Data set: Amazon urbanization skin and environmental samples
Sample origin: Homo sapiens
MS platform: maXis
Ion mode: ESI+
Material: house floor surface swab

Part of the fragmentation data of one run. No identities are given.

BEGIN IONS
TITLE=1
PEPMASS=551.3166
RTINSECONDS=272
551.3187 100
549.3046 84
265.1571 23
267.1527 22
184.0711 20
242.1109 20
125.0937 19
435.2310 18
548.3547 18
109.0705 16
309.2045 16
253.0808 16
349.1973 16
385.2093 16
307.1645 15
548.3005 15
493.2766 15
250.1403 15
208.1137 14
185.0742 14
353.2323 14
389.1810 14
END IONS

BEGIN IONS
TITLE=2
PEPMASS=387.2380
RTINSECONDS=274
387.2361 100
369.2212 44
183.1348 44
358.1240 34
107.0832 31
184.0749 28
209.1159 27
97.0636 27
227.1237 26
331.1232 26
351.2497 26
171.1018 26
95.0851 26
189.1057 26
179.1021 25
385.2914 25
343.1206 24
125.0934 23
371.2411 23
351.1912 21
359.1307 20
385.2568 19
END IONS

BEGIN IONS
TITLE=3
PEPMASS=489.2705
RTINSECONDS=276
265.1457 100
245.1380 86
301.1627 67
487.2269 64
471.2598 61
435.2367 57
283.1504 53
472.2567 50
133.0850 50
227.1288 48
335.1865 48
209.1118 47
107.0832 43
155.1060 43
223.1278 42
191.1407 41
201.1493 41
443.2461 41
455.2759 41
207.1454 40
473.2520 38
163.1077 36
END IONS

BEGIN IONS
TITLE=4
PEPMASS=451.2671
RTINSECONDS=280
451.2659 100
415.2343 45
449.2465 43
245.1383 41
309.1668 19
433.2503 17
333.1641 16
183.1032 13
397.2296 13
416.2419 13
171.1055 11
268.1603 11
267.1609 11
101.0624 9
123.0801 9
338.1615 9
398.2356 8
175.1105 7
301.0959 7
395.4667 7
189.1130 7
227.1255 7
END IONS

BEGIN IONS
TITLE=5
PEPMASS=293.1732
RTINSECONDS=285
293.1727 100
123.0816 44
277.2157 36
149.0937 32
99.0434 29
235.1301 28
123.0405 27
135.1200 26
189.0904 26
188.1212 25
209.1130 24
111.0832 24
167.1125 21
109.0673 21
179.1109 20
283.1172 20
151.1204 20
125.0657 19
165.0955 19
95.0862 19
183.1113 19
241.1438 19
END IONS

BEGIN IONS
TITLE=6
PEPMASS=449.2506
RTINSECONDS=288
449.2531 100
447.2798 48
447.2372 43
193.1167 38
351.2152 24
165.0890 23
433.2406 21
251.1285 20
109.0650 18
431.2409 18
109.1026 17
155.1038 15
249.1475 15
250.1487 15
403.2549 14
225.1429 14
412.2698 14
307.1527 14
357.2060 13
247.1277 13
203.1110 13
331.1773 13
END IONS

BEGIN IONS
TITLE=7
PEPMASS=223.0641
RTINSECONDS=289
223.0637 100
207.0323 57
209.0149 35
191.0016 19
208.0361 13
135.0779 12
202.0995 10
125.0944 10
207.1413 8
155.1053 7
109.0570 7
113.0958 7
139.1089 7
137.0914 7
165.0955 7
201.0762 7
123.0768 7
166.0753 7
95.0819 6
212.0817 6
139.0727 6
205.1226 6
END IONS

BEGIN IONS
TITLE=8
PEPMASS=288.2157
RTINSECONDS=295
127.0813 100
93.0710 76
235.2070 73
135.1114 71
133.1068 68
174.1437 63
193.0971 61
268.2123 57
101.0583 56
129.0702 56
137.1405 56
171.1216 56
155.1090 55
233.1929 55
133.0701 52
83.0872 52
99.0440 52
270.1964 52
245.1519 51
153.0520 50
153.1652 48
186.0979 48
END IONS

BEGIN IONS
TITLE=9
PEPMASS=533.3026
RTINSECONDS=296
533.3104 100
531.2932 37
515.2925 24
417.2179 21
477.2879 21
307.1855 20
184.0729 19
125.0954 19
473.2602 18
377.1898 18
517.3129 17
475.2680 17
459.2689 17
419.2416 16
139.0796 16
349.2025 16
251.1615 16
209.1141 15
402.2051 15
95.0845 15
308.1463 15
518.3329 14
END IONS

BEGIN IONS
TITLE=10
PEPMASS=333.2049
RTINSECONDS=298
333.2004 100
331.1837 30
305.2023 27
315.1886 27
273.1839 25
159.1245 24
123.0418 24
86.0598 22
167.1077 22
183.0835 21
203.1476 21
163.1419 20
80.0546 19
101.0643 19
323.1133 19
224.1534 19
91.0640 19
231.1270 19
297.2343 19
188.1019 18
290.1784 18
175.1552 18
END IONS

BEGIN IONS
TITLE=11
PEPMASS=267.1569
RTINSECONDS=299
267.1549 100
99.0835 15
123.1184 15
249.1498 14
111.0800 12
172.0737 12
97.0636 12
119.0827 10
251.1989 10
168.9725 9
81.0682 9
151.1177 9
248.1116 8
109.1059 8
133.1057 8
108.0874 8
121.0682 8
159.0869 8
233.1899 8
135.1189 8
95.0837 8
196.0950 8
END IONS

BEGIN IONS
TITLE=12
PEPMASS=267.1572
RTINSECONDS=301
267.1573 100
251.2037 25
249.1466 22
97.1020 16
191.1043 15
95.0841 15
175.0896 13
115.0392 13
162.1077 11
113.0605 11
125.0969 11
151.1154 11
171.1204 11
125.0613 10
205.1703 10
206.1584 10
149.0962 9
185.1365 9
225.1102 9
99.0797 9
172.0984 9
198.1047 9
END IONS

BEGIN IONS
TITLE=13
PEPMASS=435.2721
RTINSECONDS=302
435.2718 100
433.2552 21
245.0800 7
227.1302 7
245.1378 5
415.2556 5
417.2639 5
237.1473 4
167.0632 4
103.0750 4
416.2645 4
97.0990 3
231.1153 3
311.1587 3
167.1076 3
335.1787 3
257.1519 3
377.2247 3
315.2364 3
343.2162 3
371.2244 3
401.3199 3
END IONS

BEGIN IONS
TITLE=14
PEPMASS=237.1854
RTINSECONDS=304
95.0548 100
178.1248 84
237.1871 82
151.1091 72
227.1134 69
179.1747 65
127.1117 53
149.1374 53
109.1017 53
155.1087 52
140.1202 49
206.0796 48
111.0800 43
198.0934 43
219.1458 42
144.1064 41
227.1321 41
145.0985 41
210.0887 40
193.9711 39
209.1561 39
153.0890 39
END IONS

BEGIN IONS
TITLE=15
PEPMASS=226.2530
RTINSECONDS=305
226.2526 100
209.1546 29
127.1113 19
207.1365 18
93.0689 16
119.0817 16
150.0954 15
190.0593 12
109.0257 12
99.0432 12
167.1467 11
95.0470 11
99.0839 11
223.0774 10
109.1029 10
137.1009 10
139.0703 10
178.0614 10
168.0795 10
123.0772 10
143.0844 10
153.0890 10
END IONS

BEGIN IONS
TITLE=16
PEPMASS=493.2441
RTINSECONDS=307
493.2419 100
491.2977 45
461.3323 22
491.2553 20
459.3113 18
99.0434 17
83.0473 16
193.1182 16
291.2011 16
458.2876 16
125.0992 15
165.0912 15
475.2563 15
211.1244 14
490.3351 14
305.1317 12
477.3213 12
167.1055 12
476.2962 12
477.4369 11
209.0885 11
230.1520 11
END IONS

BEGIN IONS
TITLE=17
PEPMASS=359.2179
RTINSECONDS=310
357.2587 100
359.2227 71
357.2040 56
341.1780 40
212.2385 35
343.2562 28
97.1008 27
207.1006 25
334.2173 22
168.1130 21
341.6506 21
212.1452 21
150.0686 20
299.2462 20
187.0945 19
227.1218 19
110.1099 19
197.1161 19
179.1081 18
185.0384 18
342.2094 18
95.0470 18
END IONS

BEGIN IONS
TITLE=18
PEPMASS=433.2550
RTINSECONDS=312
433.2548 100
431.2440 18
171.0991 13
189.1302 12
107.0870 11
291.1572 9
249.1424 8
335.1886 8
295.1985 8
416.2794 7
163.1140 7
300.1674 7
393.6500 7
267.1590 7
135.1179 7
323.1742 7
155.0903 7
417.2210 7
279.2069 6
154.1263 6
235.1033 6
375.2143 6
END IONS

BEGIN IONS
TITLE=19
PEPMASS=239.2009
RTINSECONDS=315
239.2031 100
211.2019 99
222.1934 87
95.0840 65
221.1953 62
111.0791 56
137.1358 49
203.1801 48
178.1755 47
226.2333 47
212.2091 44
147.1253 43
181.1198 43
83.0093 42
225.8115 41
165.1296 40
91.0516 39
125.0945 38
186.1332 38
223.1338 38
140.0755 37
181.0503 37
END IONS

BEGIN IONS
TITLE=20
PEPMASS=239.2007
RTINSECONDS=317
95.0834 100
211.2089 91
111.1185 86
221.1887 67
119.0922 60
97.0695 58
121.1045 55
126.0994 53
143.1034 50
169.1225 50
221.0984 49
109.1068 47
205.2215 47
196.0950 47
237.0737 47
155.0780 46
203.1783 46
215.0042 45
83.0854 45
179.1082 45
181.1573 45
208.1022 45
END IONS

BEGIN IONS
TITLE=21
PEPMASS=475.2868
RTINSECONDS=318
475.2868 100
473.3025 15
193.1221 10
139.1116 10
356.2409 10
179.0949 10
147.0833 10
438.3431 10
455.2748 9
215.1412 9
123.0831 9
203.1052 9
352.1888 9
359.2113 9
163.0532 8
221.1412 8
121.1025 8
149.0791 8
319.1592 8
473.2483 8
307.1526 8
226.1582 7
END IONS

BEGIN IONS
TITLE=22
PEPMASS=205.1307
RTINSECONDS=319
205.1321 100
178.1234 14
182.0897 14
187.1435 9
163.1192 9
184.1045 9
189.1297 8
203.0514 8
186.0789 8
181.0503 8
145.0889 8
88.0763 8
79.0546 8
130.0908 7
145.1105 7
181.1198 7
148.0952 7
160.1192 7
167.0039 7
190.0374 6
158.1030 6
186.1088 6
END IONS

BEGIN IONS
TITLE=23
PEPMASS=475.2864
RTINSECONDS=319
475.2814 100
473.3047 66
473.2717 43
473.2605 32
95.0850 29
269.1541 24
441.2912 24
323.2279 22
459.3105 22
153.0901 20
224.1059 20
319.2017 20
99.0458 20
159.1095 20
403.2134 20
354.1987 19
401.2370 19
179.1103 19
311.6601 19
125.0932 19
207.1082 19
222.1193 19
END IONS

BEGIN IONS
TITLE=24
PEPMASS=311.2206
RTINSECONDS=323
193.1250 100
91.0557 81
111.0423 69
311.2179 66
293.2100 62
294.2069 61
309.1728 61
275.2012 60
291.2130 59
93.0678 56
137.0958 56
133.1126 55
99.0451 55
295.1884 52
149.1338 51
95.0495 50
153.0693 47
123.0799 46
145.0794 46
179.0746 46
249.2246 46
150.1077 45
END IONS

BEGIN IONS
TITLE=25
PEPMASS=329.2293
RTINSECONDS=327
329.2296 100
107.0831 16
95.0867 16
105.0704 15
185.1321 15
147.1161 15
281.2302 15
293.2068 13
327.2296 13
99.0453 13
156.0661 13
327.1943 12
277.2165 12
311.2078 11
125.0656 11
124.1269 10
149.1348 10
210.1259 10
291.2173 9
121.0629 9
213.1308 9
229.1997 9
END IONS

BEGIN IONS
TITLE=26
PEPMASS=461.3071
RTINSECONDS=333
461.3046 100
459.3143 19
167.1042 18
444.3256 17
445.2877 15
135.0779 15
353.1931 14
261.1503 13
322.1602 13
223.1725 13
333.1445 13
155.1152 12
459.2778 12
423.3100 12
291.1853 12
171.1177 12
229.0916 12
355.6745 11
141.0868 11
251.0483 11
305.6667 11
198.0934 11
END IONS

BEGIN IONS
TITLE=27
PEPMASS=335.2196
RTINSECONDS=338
335.2194 100
333.2026 22
89.0566 19
289.2165 18
299.1936 17
177.0892 14
123.1137 13
189.1297 13
173.1273 13
168.0667 12
249.1537 12
275.1591 12
206.0682 11
163.1369 11
203.1052 11
117.0716 11
97.0656 10
147.0760 10
161.0942 10
247.1981 10
281.1770 10
119.0871 10
END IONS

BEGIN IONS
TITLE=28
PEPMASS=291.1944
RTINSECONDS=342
151.0976 100
95.0858 96
187.1127 84
211.2089 79
273.1873 79
263.0737 76
291.1913 67
247.1045 62
259.1513 59
175.1106 58
133.0982 55
211.0927 54
144.0975 50
149.0986 49
249.1118 49
139.1126 48
229.1666 48
163.1149 44
199.2367 44
273.1481 44
89.0642 43
161.0918 43
END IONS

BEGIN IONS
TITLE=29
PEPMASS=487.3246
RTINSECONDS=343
487.3245 100
243.1385 17
265.1478 17
79.0741 15
211.1678 15
485.3253 14
202.1573 13
471.2662 13
467.3383 13
485.2921 13
469.2905 12
308.2617 12
131.0879 11
296.7481 11
193.1636 11
199.1455 11
421.3147 11
433.3326 11
470.3273 11
177.1157 10
313.1783 10
138.1342 10
END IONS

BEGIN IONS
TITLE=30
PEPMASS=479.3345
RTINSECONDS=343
461.3237 100
479.3382 56
141.0915 50
477.2759 50
477.3047 48
163.1091 45
209.1502 45
175.1095 44
177.1157 40
291.1922 40
275.1659 40
249.1839 39
441.2972 38
477.2233 38
462.3252 37
221.1475 36
443.3304 36
97.0978 35
277.2222 35
111.0818 33
284.2874 32
109.0640 31
END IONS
